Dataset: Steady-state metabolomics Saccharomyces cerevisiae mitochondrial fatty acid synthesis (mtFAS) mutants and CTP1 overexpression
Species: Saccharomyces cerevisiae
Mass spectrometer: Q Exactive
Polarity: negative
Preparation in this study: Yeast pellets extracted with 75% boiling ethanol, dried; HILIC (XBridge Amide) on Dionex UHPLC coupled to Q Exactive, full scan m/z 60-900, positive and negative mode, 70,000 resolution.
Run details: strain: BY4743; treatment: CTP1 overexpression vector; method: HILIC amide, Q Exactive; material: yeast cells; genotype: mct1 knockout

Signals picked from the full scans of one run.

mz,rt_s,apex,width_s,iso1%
167.036,95,2.8e6,1,-
140.026,95,2.7e6,2,-
191.058,95,2.7e6,3,-
126.905,95,1.3e7,2,-
134.895,95,8.1e6,2,-
226.830,95,7.1e6,3,-
124.015,95,3.2e6,2,-
455.316,96,4.4e6,3,28
146.036,98,1.9e7,1,-
155.036,98,1.7e7,1,-
89.015,98,1.6e7,1,-
182.047,98,1.1e7,2,-
120.021,98,1.0e7,1,-
143.036,98,1.0e7,1,-
147.031,98,1.0e7,1,-
211.074,98,9.1e6,3,-
159.031,98,8.8e6,1,-
170.047,98,7.6e6,1,-
117.021,98,7.3e6,1,-
82.041,98,7.1e6,1,-
141.021,98,6.5e6,2,-
108.021,98,6.1e6,1,-
146.047,98,5.2e6,1,-
132.021,98,4.6e6,3,-
144.044,98,4.2e6,1,-
144.020,98,4.2e6,2,-
121.028,98,3.9e6,1,-
102.010,98,3.7e6,1,-
197.058,98,3.6e6,3,-
134.895,98,6.8e6,2,-
124.052,99,1.6e7,15,-
82.041,99,6.7e6,2,-
82.030,99,6.2e6,3,-
99.020,99,3.5e6,2,-
124.015,99,3.3e6,2,-
305.127,99,2.7e6,1,-
250.084,100,2.8e6,3,-
241.996,101,3.0e6,4,-
89.015,101,1.2e7,2,-
120.021,101,9.0e6,2,-
117.021,101,6.3e6,2,-
141.021,101,6.2e6,2,-
124.015,101,3.6e6,2,-
145.016,101,3.6e6,2,-
144.021,101,3.4e6,2,-
133.016,101,3.0e6,4,-
131.041,102,4.6e6,2,-
132.021,102,4.2e6,2,-
238.085,102,3.8e6,2,-
197.058,102,3.2e6,2,-
176.047,102,3.2e6,2,-
134.895,102,1.1e7,1,-
195.139,102,1.0e7,3,19
123.057,102,8.9e6,5,-
96.057,102,8.4e6,6,-
161.083,102,8.1e6,5,-
82.030,102,7.9e6,2,-
82.041,102,7.5e6,5,-
239.129,102,6.2e6,4,-
134.073,102,4.6e6,5,-
119.062,102,4.4e6,8,-
264.100,102,3.9e6,1,-
208.063,102,3.3e6,5,-
160.071,102,2.7e6,2,-
915.600,102,1.1e7,2,67
681.296,103,7.7e6,4,40
679.320,103,7.0e6,2,42
269.131,103,2.7e6,4,-
104.026,103,5.3e6,5,-
255.100,103,4.4e6,2,-
162.031,103,2.9e6,5,-
447.134,104,7.8e6,5,-
108.021,104,6.2e6,2,-
130.045,104,5.3e6,2,-
141.021,104,5.2e6,2,-
229.084,104,4.0e6,1,-
123.020,104,3.4e6,6,-
129.033,104,3.2e6,1,-
432.142,104,6.0e6,5,-
199.007,105,1.5e7,3,10
250.145,105,1.1e7,3,-
275.094,105,7.8e6,2,-
379.216,105,4.8e6,5,-
135.971,105,3.0e6,3,-
146.036,105,1.7e7,1,-
155.037,105,1.6e7,1,-
184.063,105,1.5e7,1,-
196.063,105,1.2e7,1,-
147.031,105,1.1e7,1,-
182.047,105,1.0e7,1,-
158.047,105,9.4e6,1,-
211.074,105,9.3e6,1,-
143.036,105,9.3e6,3,-
159.031,105,8.7e6,1,-
170.047,105,7.6e6,1,-
188.058,105,6.4e6,1,-
200.058,105,6.2e6,3,-
181.052,105,5.7e6,1,-
199.074,105,5.1e6,1,-
187.074,105,5.0e6,1,-
144.044,105,5.0e6,1,-
146.055,105,4.6e6,5,-
185.047,105,4.6e6,1,-
238.085,105,4.4e6,1,-
222.078,105,4.4e6,1,-
135.031,105,4.3e6,1,-
212.058,105,4.1e6,1,-
106.045,105,4.0e6,3,-
249.089,105,4.0e6,3,-
278.116,105,3.9e6,1,-
241.084,105,3.7e6,1,-
235.074,105,3.2e6,8,-
678.297,105,1.4e7,4,30
585.329,105,2.7e6,4,52
124.992,106,1.7e7,2,-
224.028,106,1.4e7,1,9
149.010,106,1.2e7,2,-
225.025,106,9.9e6,3,-
136.892,106,8.6e6,2,-
82.041,106,6.8e6,1,-
85.004,106,6.5e6,39,-
240.058,106,5.8e6,2,-
82.030,106,4.7e6,2,-
166.041,106,4.7e6,2,-
126.905,106,4.3e6,2,-
135.895,106,3.6e6,2,-
581.049,106,5.9e6,1,56
289.181,106,3.5e6,5,-
691.398,106,3.2e6,1,-
620.159,106,3.1e6,3,-
637.174,106,3.0e6,4,-
120.021,107,8.7e6,2,-
169.052,107,8.6e6,3,-
147.031,107,7.6e6,2,-
159.031,107,6.7e6,2,-
170.047,107,6.6e6,2,-
117.021,107,5.8e6,2,-
181.052,107,4.4e6,3,-
144.044,107,3.8e6,2,-
121.029,107,3.7e6,2,-
118.005,107,3.6e6,2,-
132.040,107,3.3e6,3,-
124.015,107,3.1e6,2,-
227.069,107,2.7e6,3,-
155.037,107,1.2e7,2,-
182.047,107,9.0e6,2,-
141.021,107,5.7e6,2,-
185.047,107,3.9e6,3,-
131.041,107,3.7e6,2,-
226.073,107,3.7e6,3,-
146.047,107,3.6e6,3,-
144.021,107,3.6e6,3,-
212.058,107,3.4e6,2,-
276.100,107,3.1e6,4,-
238.085,107,3.1e6,3,-
197.058,107,2.7e6,2,-
108.021,108,5.2e6,2,-
132.021,108,3.9e6,2,-
102.010,108,2.8e6,2,-
313.217,108,8.8e6,2,28
277.144,108,8.7e6,3,-
74.991,108,8.0e6,3,-
164.084,108,7.3e6,4,-
220.147,108,5.2e6,4,-
298.046,108,5.0e6,3,-
255.222,108,4.0e6,1,-
457.295,108,3.4e6,2,35
315.233,108,3.2e6,3,-
222.158,108,2.9e6,4,-
248.080,109,5.3e6,2,-
314.078,109,3.9e6,3,-
331.228,109,3.5e6,3,-
221.155,109,1.7e7,4,-
279.233,109,1.5e7,4,23
417.322,109,1.3e7,3,19
507.030,109,1.2e7,2,40
301.166,109,1.1e7,3,19
267.232,109,6.8e6,3,24
300.025,109,6.3e6,2,-
211.134,109,6.0e6,4,-
449.061,109,5.5e6,2,-
359.047,109,4.8e6,4,-
461.186,109,3.8e6,4,-
235.134,109,3.8e6,2,-
269.248,109,3.5e6,4,-
207.139,109,3.0e6,4,-
315.075,109,3.0e6,5,-
134.895,109,1.4e7,2,-
124.992,109,9.0e6,2,-
126.905,109,5.8e6,2,-
226.007,109,4.6e6,2,-
313.005,109,4.5e6,2,-
92.022,109,3.0e6,4,-
117.021,110,3.2e6,5,-
203.058,110,2.8e6,5,-
90.010,110,1.6e7,1,-
225.089,110,1.3e7,1,-
155.037,110,8.4e6,1,-
173.047,110,8.2e6,1,-
252.100,110,5.7e6,2,-
